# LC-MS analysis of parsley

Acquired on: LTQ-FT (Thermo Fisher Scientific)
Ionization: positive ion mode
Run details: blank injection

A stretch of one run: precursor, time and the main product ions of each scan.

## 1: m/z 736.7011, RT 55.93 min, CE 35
341.370:92 563.008:57 656.238:56 668.970:53 676.045:43 679.584:94 699.196:100 704.719:58 709.087:40 714.659:98 719.327:32

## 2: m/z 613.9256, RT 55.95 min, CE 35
202.214:24 325.301:27 368.356:26 421.316:41 422.845:24 429.227:38 436.947:17 468.240:36 480.365:24 483.405:37 501.766:37 508.234:47 509.420:52 510.764:29 540.541:27 549.812:69 550.673:33 568.003:35 570.333:45 590.946:53 595.478:38 596.701:100

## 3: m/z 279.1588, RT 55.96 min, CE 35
94.997:8 113.107:4 137.143:5 148.879:26 165.063:5 192.934:10 201.163:4 202.999:5 204.861:100 215.233:5 219.187:9 220.275:8 221.182:19 233.211:6 235.002:9 237.888:4 243.226:7 251.236:4 261.233:31 262.969:8

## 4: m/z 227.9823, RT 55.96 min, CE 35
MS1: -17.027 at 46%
186.869:100 210.110:44 211.105:12

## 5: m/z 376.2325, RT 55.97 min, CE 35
123.007:8 168.156:7 194.975:7 212.965:11 270.965:13 281.954:7 299.211:9 305.332:10 313.006:34 317.010:7 323.145:7 327.002:21 330.124:16 331.165:9 332.774:9 335.004:17 340.181:23 340.995:38 341.842:7 346.279:10 358.275:100 359.167:85

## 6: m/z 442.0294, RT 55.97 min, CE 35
214.961:33 235.294:40 251.300:24 252.237:35 270.067:57 274.071:20 309.182:51 347.209:27 362.337:39 365.338:17 367.315:37 368.390:48 369.215:26 370.034:26 381.113:17 382.319:60 383.381:43 401.402:33 423.391:70 424.194:100 425.084:34 426.383:17

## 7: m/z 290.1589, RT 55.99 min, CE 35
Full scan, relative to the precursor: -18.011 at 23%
94.884:6 99.032:5 113.079:6 169.132:10 227.054:27 248.084:5 248.890:12 255.043:63 259.039:4 262.187:4 264.755:7 272.135:74 273.051:100

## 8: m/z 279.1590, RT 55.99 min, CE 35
146.862:8 148.902:40 166.830:15 187.028:5 193.149:10 201.070:7 203.161:10 204.959:100 219.107:5 219.828:4 220.956:21 223.044:6 233.206:10 234.949:35 236.251:6 238.077:6 243.164:9 261.101:53 262.192:5 263.234:4

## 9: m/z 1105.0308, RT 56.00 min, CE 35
953.743:100 1025.779:36 1087.386:32

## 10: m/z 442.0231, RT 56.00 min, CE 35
181.048:11 263.299:16 269.952:32 271.153:12 293.221:15 297.326:13 307.199:16 309.111:19 310.074:30 347.843:13 361.713:20 368.880:12 370.263:14 381.147:37 382.223:14 400.812:13 401.473:14 418.955:31 421.080:23 423.377:78 424.417:100 433.148:44

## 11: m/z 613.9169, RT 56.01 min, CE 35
325.006:15 367.368:37 400.354:27 411.668:28 442.449:22 452.390:49 469.397:46 485.186:15 487.155:65 495.521:32 503.084:27 535.565:53 540.696:18 550.581:15 554.790:32 561.532:39 567.428:27 570.563:18 573.070:39 585.344:34 595.481:100

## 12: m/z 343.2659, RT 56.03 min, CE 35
307.331:5 325.288:100

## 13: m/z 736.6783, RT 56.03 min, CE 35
414.420:26 480.327:45 483.199:28 546.475:41 575.201:32 578.052:53 638.576:49 683.862:41 688.452:19 690.063:100 696.611:47 700.408:62 716.204:39 717.824:59

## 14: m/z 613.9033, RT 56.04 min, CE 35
210.994:19 235.135:9 310.900:31 356.010:15 367.155:23 380.938:26 426.708:100 441.014:28 474.992:15 481.417:23 482.205:25 508.792:24 520.206:27 539.520:33 541.712:17 554.053:17 559.239:13 577.408:14 586.576:71 595.440:73 596.281:13

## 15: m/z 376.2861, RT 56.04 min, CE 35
122.905:11 127.166:7 138.948:6 224.987:6 251.107:7 254.909:11 284.936:10 293.265:9 300.812:23 302.158:6 312.884:23 322.745:8 323.394:12 325.203:6 330.278:11 331.177:7 340.331:23 341.146:45 352.802:13 358.226:100 359.008:72 367.949:9

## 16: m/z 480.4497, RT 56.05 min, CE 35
228.930:7 311.108:12 332.327:19 393.874:17 406.856:6 416.919:14 421.092:7 422.889:5 423.733:8 427.020:14 434.432:8 438.023:4 438.805:10 444.247:20 445.149:19 450.354:5 462.130:100 463.093:19 465.762:6

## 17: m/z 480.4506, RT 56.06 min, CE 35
175.113:17 195.240:8 251.233:12 296.114:18 313.093:12 332.370:16 337.046:9 353.128:10 376.312:10 381.090:14 382.027:23 392.235:8 407.028:19 418.323:21 422.413:34 427.330:9 434.187:29 439.078:22 445.205:21 451.940:8 462.075:100 463.115:100

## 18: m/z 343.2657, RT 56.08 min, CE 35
325.203:100

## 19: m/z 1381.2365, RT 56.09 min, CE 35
1321.065:100

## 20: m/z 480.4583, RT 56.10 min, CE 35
167.130:15 182.979:21 215.267:18 237.235:16 289.880:17 293.349:27 309.049:24 327.272:13 364.786:16 366.203:26 387.238:20 393.030:20 398.215:21 406.145:14 409.247:22 433.702:13 435.036:55 444.356:70 445.187:47 447.523:18 462.142:100 463.128:88

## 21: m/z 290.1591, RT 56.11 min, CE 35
226.826:16 255.110:41 272.206:100 273.079:59

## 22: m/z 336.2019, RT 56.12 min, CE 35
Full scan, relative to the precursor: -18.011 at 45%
100.900:15 110.890:11 115.106:7 123.116:64 139.160:15 167.155:18 169.000:18 177.038:9 192.158:7 201.074:9 249.301:7 254.919:7 261.019:7 262.183:17 277.067:10 290.089:10 291.170:13 295.060:11 318.279:100 318.892:34 323.321:9 327.107:23

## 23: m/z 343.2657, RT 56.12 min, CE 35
325.185:100

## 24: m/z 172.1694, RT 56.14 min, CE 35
57.057:6 72.055:5 88.017:7 88.979:45 90.005:14 111.992:5 115.953:41 125.945:7 129.854:28 130.903:100 144.024:9 154.129:38 155.096:64 160.066:7

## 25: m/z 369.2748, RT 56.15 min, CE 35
154.078:10 171.201:18 333.360:13 351.299:100 352.351:4

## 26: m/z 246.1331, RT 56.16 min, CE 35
169.009:4 204.844:21 228.865:100

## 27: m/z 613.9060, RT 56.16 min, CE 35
176.913:31 215.952:39 318.303:52 321.215:84 381.205:35 409.202:56 423.259:47 445.250:27 480.000:46 508.388:30 511.692:31 529.315:47 539.924:32 541.448:100 550.889:49 554.183:52 571.048:27 586.853:35 595.458:81

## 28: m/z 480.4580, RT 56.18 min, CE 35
240.977:10 253.183:13 277.108:11 307.955:9 320.298:12 323.255:17 327.250:8 340.121:12 341.652:23 348.061:19 365.264:11 372.192:11 378.015:9 381.247:11 422.141:10 433.935:30 439.028:8 449.370:8 450.038:19 452.059:24 462.108:70 463.035:100

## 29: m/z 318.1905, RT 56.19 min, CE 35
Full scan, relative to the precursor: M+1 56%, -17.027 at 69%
98.961:10 101.048:7 112.957:13 114.878:6 122.948:7 127.050:8 139.132:10 143.043:7 156.843:6 166.875:6 169.062:10 184.898:10 207.180:6 243.214:18 244.812:9 254.778:7 256.933:7 269.714:6 284.731:59 288.944:9 302.095:78 303.029:100

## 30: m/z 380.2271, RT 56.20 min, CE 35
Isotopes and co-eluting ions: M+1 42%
207.100:5 290.094:4 317.129:8 344.329:9 358.218:8 362.361:100 363.066:59 371.182:13 373.824:14
